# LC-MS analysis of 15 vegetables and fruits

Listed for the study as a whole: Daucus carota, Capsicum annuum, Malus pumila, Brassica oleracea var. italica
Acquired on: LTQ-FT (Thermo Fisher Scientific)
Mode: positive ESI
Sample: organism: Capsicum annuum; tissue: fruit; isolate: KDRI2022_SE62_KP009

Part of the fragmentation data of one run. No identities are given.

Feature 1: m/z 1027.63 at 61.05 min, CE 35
505.73 = 534, 573.80 = 500, 619.67 = 720, 701.51 = 576, 779.80 = 683,
829.24 = 415, 830.12 = 999, 847.56 = 498, 991.51 = 480, 995.32 = 800

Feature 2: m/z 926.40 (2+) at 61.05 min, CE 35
319.23 = 434, 388.80 = 549, 429.48 = 473, 555.22 = 540, 678.17 = 820,
734.39 = 390, 805.60 = 458, 857.20 = 999, 882.37 = 242, 908.19 = 245

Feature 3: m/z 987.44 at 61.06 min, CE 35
293.37 = 528, 339.06 = 622, 411.06 = 473, 597.16 = 366, 643.91 = 445,
779.29 = 248, 832.59 = 409, 919.73 = 366, 968.47 = 999, 969.75 = 552

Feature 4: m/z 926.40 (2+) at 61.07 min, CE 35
429.97 = 344, 460.44 = 565, 643.99 = 999, 675.25 = 462, 705.39 = 385,
773.29 = 305, 800.40 = 336, 908.00 = 473, 917.57 = 941, 1374.76 = 336

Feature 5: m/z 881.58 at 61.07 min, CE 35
389.35 = 95, 489.35 = 89, 573.53 = 298, 701.54 = 999, 799.38 = 85,
837.30 = 172, 838.69 = 90, 845.48 = 178, 862.94 = 280, 863.86 = 119

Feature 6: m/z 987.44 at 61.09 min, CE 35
315.05 = 555, 337.07 = 940, 340.83 = 772, 547.76 = 589, 658.94 = 823,
688.30 = 507, 791.35 = 904, 840.46 = 999, 903.76 = 740, 913.52 = 491

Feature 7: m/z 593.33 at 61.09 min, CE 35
285.35 = 223, 377.40 = 165, 395.27 = 614, 412.81 = 286, 413.44 = 328,
429.29 = 222, 430.83 = 165, 431.43 = 305, 557.34 = 383, 575.34 = 999

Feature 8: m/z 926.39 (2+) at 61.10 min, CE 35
370.88 = 576, 389.40 = 330, 552.18 = 373, 719.39 = 999, 773.40 = 519,
803.51 = 545, 815.26 = 567, 894.06 = 669, 910.37 = 624, 1000.10 = 392

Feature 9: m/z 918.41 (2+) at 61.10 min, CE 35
395.51 = 999, 624.20 = 89, 873.20 = 241, 874.20 = 111, 884.01 = 204,
886.21 = 429, 900.53 = 205

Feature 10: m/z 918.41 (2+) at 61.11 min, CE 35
370.94 = 219, 395.29 = 231, 430.74 = 282, 467.02 = 460, 704.37 = 999,
747.43 = 832, 809.12 = 252, 845.12 = 699, 955.01 = 528, 1091.50 = 212

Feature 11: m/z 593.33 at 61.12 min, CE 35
227.18 = 153, 285.25 = 180, 395.20 = 421, 413.25 = 233, 429.26 = 337,
431.23 = 450, 539.19 = 454, 557.40 = 321, 575.18 = 999, 576.62 = 213

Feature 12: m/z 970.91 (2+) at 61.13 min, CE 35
892.78 = 120, 899.78 = 274, 927.37 = 92, 929.43 = 180, 943.24 = 202,
945.33 = 999, 947.23 = 89, 952.30 = 295, 954.31 = 240, 1277.38 = 90

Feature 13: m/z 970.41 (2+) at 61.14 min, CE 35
523.34 = 406, 832.88 = 380, 883.78 = 551, 899.66 = 539, 908.94 = 620,
912.00 = 351, 943.37 = 711, 945.34 = 347, 953.98 = 999, 954.72 = 349

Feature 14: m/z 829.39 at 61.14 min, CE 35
250.20 = 999, 291.16 = 189, 293.19 = 210, 338.32 = 140, 356.08 = 357,
474.22 = 488, 602.19 = 155, 619.24 = 688, 723.45 = 738, 811.40 = 270

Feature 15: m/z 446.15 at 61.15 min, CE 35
230.43 = 107, 231.07 = 410, 248.86 = 461, 356.87 = 119, 375.14 = 161,
392.37 = 155, 393.05 = 999, 410.83 = 399, 427.36 = 96, 428.20 = 99

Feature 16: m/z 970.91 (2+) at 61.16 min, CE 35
645.21 = 170, 789.24 = 173, 883.83 = 151, 908.88 = 110, 926.99 = 111,
929.41 = 225, 943.34 = 117, 945.38 = 999, 954.43 = 401, 1277.38 = 119

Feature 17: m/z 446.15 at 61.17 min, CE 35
212.89 = 74, 230.99 = 431, 248.91 = 510, 283.29 = 43, 284.21 = 66,
356.86 = 73, 374.89 = 193, 392.83 = 999, 410.88 = 341, 428.10 = 174

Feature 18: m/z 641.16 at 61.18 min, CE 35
283.12 = 129, 289.32 = 149, 345.40 = 119, 359.32 = 110, 375.09 = 152,
587.11 = 441, 597.15 = 207, 604.63 = 298, 622.83 = 999, 623.59 = 461

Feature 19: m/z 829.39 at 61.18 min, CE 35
250.20 = 999, 291.08 = 130, 293.01 = 222, 338.13 = 135, 356.15 = 410,
474.12 = 607, 602.20 = 163, 619.25 = 684, 723.45 = 668, 811.47 = 342

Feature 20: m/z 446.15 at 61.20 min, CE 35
230.20 = 74, 230.99 = 604, 248.98 = 424, 356.90 = 155, 374.33 = 106,
375.03 = 257, 392.43 = 399, 393.08 = 999, 410.85 = 535, 428.10 = 138

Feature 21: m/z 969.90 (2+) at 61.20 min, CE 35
313.13 = 783, 515.51 = 831, 590.74 = 986, 642.90 = 746, 659.63 = 783,
685.30 = 897, 917.34 = 819, 925.73 = 750, 937.58 = 775, 946.38 = 999

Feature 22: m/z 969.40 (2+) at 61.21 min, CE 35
287.32 = 228, 357.33 = 999, 746.58 = 266, 789.67 = 255, 807.59 = 477,
827.78 = 345, 911.74 = 293, 933.37 = 374, 951.53 = 350, 1256.20 = 555

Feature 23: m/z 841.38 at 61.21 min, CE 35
309.36 = 308, 515.19 = 426, 661.34 = 373, 662.83 = 336, 665.60 = 658,
671.01 = 400, 754.86 = 540, 823.38 = 777, 825.36 = 999, 841.58 = 652

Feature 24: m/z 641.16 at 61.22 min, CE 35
256.97 = 82, 325.12 = 90, 339.10 = 150, 419.47 = 99, 433.49 = 88,
478.98 = 133, 518.24 = 82, 605.17 = 269, 622.97 = 999, 624.06 = 81

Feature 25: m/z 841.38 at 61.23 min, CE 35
253.05 = 204, 320.88 = 529, 497.40 = 244, 503.01 = 559, 617.38 = 202,
779.43 = 206, 781.66 = 402, 804.92 = 220, 823.62 = 999, 841.70 = 404

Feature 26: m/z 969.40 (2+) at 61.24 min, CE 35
298.21 = 265, 358.45 = 581, 558.91 = 330, 591.63 = 761, 661.27 = 597,
684.45 = 597, 841.22 = 432, 865.78 = 375, 925.22 = 999, 937.70 = 727

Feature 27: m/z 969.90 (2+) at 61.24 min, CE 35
429.26 = 202, 461.62 = 175, 473.35 = 222, 523.23 = 484, 541.21 = 255,
559.11 = 999, 807.46 = 224, 915.55 = 180, 925.66 = 240, 933.97 = 170

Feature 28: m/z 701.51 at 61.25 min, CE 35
281.42 = 81, 399.20 = 71, 525.41 = 66, 553.46 = 137, 571.54 = 111,
583.48 = 71, 619.48 = 69, 647.54 = 88, 665.40 = 446, 683.38 = 999

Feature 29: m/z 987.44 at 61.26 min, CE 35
387.66 = 340, 413.40 = 165, 467.47 = 999, 785.20 = 297, 842.38 = 427,
876.67 = 374, 970.53 = 405

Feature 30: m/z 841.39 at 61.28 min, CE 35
285.45 = 446, 356.97 = 502, 524.06 = 568, 679.62 = 949, 683.72 = 520,
769.49 = 686, 779.99 = 486, 781.34 = 999, 805.41 = 736, 808.99 = 619

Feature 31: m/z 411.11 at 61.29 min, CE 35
159.03 = 130, 163.02 = 180, 177.16 = 151, 271.14 = 122, 321.26 = 127,
365.35 = 138, 370.15 = 141, 380.94 = 168, 392.62 = 999, 393.38 = 720

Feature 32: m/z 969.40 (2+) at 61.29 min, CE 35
489.40 = 594, 559.24 = 269, 566.96 = 450, 687.60 = 728, 769.21 = 144,
807.39 = 321, 905.52 = 999, 936.84 = 579, 950.33 = 276, 951.52 = 163

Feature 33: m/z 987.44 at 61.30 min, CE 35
307.08 = 492, 420.09 = 647, 768.83 = 537, 823.09 = 313, 842.47 = 999,
865.37 = 527

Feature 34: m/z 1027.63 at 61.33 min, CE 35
379.48 = 104, 613.87 = 148, 666.94 = 93, 689.32 = 79, 745.73 = 334,
848.38 = 227, 864.03 = 294, 882.60 = 80, 984.49 = 999, 1027.33 = 83

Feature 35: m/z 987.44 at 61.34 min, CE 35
333.20 = 318, 413.30 = 628, 447.94 = 515, 509.25 = 493, 596.55 = 893,
624.01 = 346, 660.12 = 562, 768.71 = 410, 933.72 = 999, 946.74 = 783

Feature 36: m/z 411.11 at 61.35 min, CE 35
212.88 = 117, 241.06 = 62, 261.49 = 117, 282.23 = 78, 313.23 = 62,
351.14 = 100, 367.14 = 95, 370.39 = 106, 381.06 = 99, 393.13 = 999

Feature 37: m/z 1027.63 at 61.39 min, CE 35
406.29 = 268, 701.50 = 166, 717.13 = 282, 720.46 = 270, 866.84 = 261,
881.58 = 849, 882.59 = 500, 905.97 = 295, 1010.66 = 999, 1028.02 = 174

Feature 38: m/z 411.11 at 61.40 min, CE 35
183.00 = 193, 245.67 = 191, 268.22 = 203, 355.32 = 278, 357.21 = 196,
365.27 = 527, 381.37 = 226, 382.22 = 189, 392.73 = 722, 393.41 = 999

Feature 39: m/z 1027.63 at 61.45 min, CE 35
311.21 = 202, 683.59 = 185, 701.46 = 219, 720.03 = 439, 847.76 = 999,
874.23 = 198, 965.77 = 162, 977.44 = 414, 995.27 = 491, 996.25 = 152

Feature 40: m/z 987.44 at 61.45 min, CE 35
333.05 = 439, 429.40 = 555, 446.02 = 494, 460.82 = 525, 613.02 = 466,
691.69 = 999, 825.54 = 769, 955.30 = 433, 976.10 = 693, 987.41 = 610

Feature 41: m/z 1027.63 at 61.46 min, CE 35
551.60 = 163, 554.43 = 229, 614.34 = 255, 700.49 = 279, 702.70 = 235,
793.51 = 171, 848.69 = 276, 866.38 = 692, 984.37 = 999, 996.34 = 199

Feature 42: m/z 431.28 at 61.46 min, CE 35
190.09 = 138, 268.19 = 216, 283.33 = 131, 284.31 = 173, 285.32 = 140,
286.25 = 311, 351.33 = 127, 396.21 = 710, 413.26 = 154, 414.21 = 999

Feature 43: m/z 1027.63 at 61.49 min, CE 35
332.85 = 235, 683.38 = 179, 698.41 = 265, 701.62 = 273, 719.55 = 147,
757.19 = 167, 779.42 = 368, 803.71 = 246, 953.67 = 349, 995.32 = 999

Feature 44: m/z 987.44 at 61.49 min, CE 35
456.07 = 343, 609.16 = 321, 613.12 = 999, 721.06 = 316, 825.61 = 328,
893.31 = 656, 936.67 = 366, 951.31 = 878, 954.90 = 382, 955.65 = 737

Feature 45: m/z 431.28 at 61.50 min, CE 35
189.17 = 118, 258.20 = 138, 268.16 = 167, 283.28 = 126, 285.22 = 165,
286.24 = 234, 368.50 = 126, 396.29 = 382, 413.43 = 157, 414.25 = 999

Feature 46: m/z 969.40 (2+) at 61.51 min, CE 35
505.21 = 982, 527.14 = 483, 541.36 = 469, 625.42 = 668, 643.30 = 999,
737.51 = 508, 807.03 = 692, 925.47 = 664, 951.35 = 596, 1509.42 = 435

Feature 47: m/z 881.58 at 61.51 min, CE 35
595.37 = 101, 665.18 = 130, 683.40 = 144, 701.44 = 999, 703.80 = 208,
719.59 = 255, 720.20 = 112, 802.81 = 133, 837.46 = 401, 863.28 = 264

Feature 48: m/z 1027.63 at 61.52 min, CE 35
543.50 = 445, 721.00 = 851, 811.94 = 734, 846.92 = 999, 865.44 = 556,
871.70 = 734, 874.71 = 430, 877.57 = 655, 991.68 = 434, 995.40 = 756

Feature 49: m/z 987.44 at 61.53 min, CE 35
295.18 = 690, 533.70 = 999, 561.67 = 688, 613.01 = 458, 645.36 = 414,
704.14 = 380, 933.43 = 360, 937.16 = 446, 955.16 = 405, 969.13 = 448

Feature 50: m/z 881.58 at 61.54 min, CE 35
452.94 = 148, 489.35 = 93, 511.36 = 88, 525.52 = 100, 665.24 = 122,
701.42 = 999, 710.44 = 103, 758.76 = 91, 837.60 = 245, 863.21 = 644

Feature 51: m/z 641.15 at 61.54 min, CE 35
479.23 = 316, 579.00 = 323, 586.97 = 430, 591.04 = 468, 601.33 = 321,
605.23 = 999, 609.09 = 543, 622.66 = 854, 623.48 = 622, 625.36 = 309

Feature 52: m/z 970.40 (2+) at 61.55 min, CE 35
573.33 = 640, 659.55 = 599, 755.90 = 549, 772.26 = 728, 811.20 = 647,
937.81 = 639, 945.26 = 653, 951.89 = 999, 953.84 = 632, 1363.04 = 524

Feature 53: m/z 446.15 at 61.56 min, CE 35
212.88 = 72, 230.95 = 434, 248.97 = 453, 356.99 = 62, 374.92 = 297,
392.34 = 138, 392.94 = 999, 410.01 = 72, 410.92 = 553, 428.25 = 143

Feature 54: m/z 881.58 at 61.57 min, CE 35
304.43 = 205, 449.21 = 230, 539.04 = 151, 665.55 = 161, 683.46 = 184,
701.38 = 999, 719.44 = 215, 837.48 = 149, 848.08 = 348, 863.52 = 662

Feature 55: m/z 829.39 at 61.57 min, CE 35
250.12 = 944, 291.05 = 282, 293.09 = 329, 355.46 = 117, 356.16 = 238,
474.15 = 679, 602.22 = 220, 619.25 = 999, 723.36 = 647, 811.56 = 192

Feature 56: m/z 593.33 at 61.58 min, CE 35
310.68 = 140, 349.19 = 183, 395.10 = 547, 413.07 = 254, 431.33 = 405,
447.12 = 139, 531.45 = 140, 549.56 = 157, 557.07 = 304, 575.28 = 999

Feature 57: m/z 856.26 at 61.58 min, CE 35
339.09 = 154, 374.94 = 145, 465.08 = 158, 569.02 = 462, 586.92 = 865,
604.93 = 999, 622.54 = 359, 623.15 = 558, 640.63 = 216, 641.31 = 134

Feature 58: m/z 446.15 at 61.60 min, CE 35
212.88 = 66, 230.85 = 499, 248.95 = 625, 356.89 = 98, 375.05 = 208,
392.88 = 999, 410.78 = 520, 427.37 = 70, 428.28 = 209, 445.93 = 42

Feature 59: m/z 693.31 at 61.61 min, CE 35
255.30 = 242, 283.18 = 658, 427.24 = 517, 445.23 = 315, 495.33 = 285,
513.21 = 655, 531.27 = 552, 649.41 = 318, 657.14 = 718, 675.35 = 999

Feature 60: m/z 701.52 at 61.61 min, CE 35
245.35 = 91, 255.31 = 141, 363.22 = 99, 365.38 = 101, 399.09 = 142,
538.97 = 95, 553.42 = 135, 647.64 = 115, 665.47 = 406, 683.33 = 999
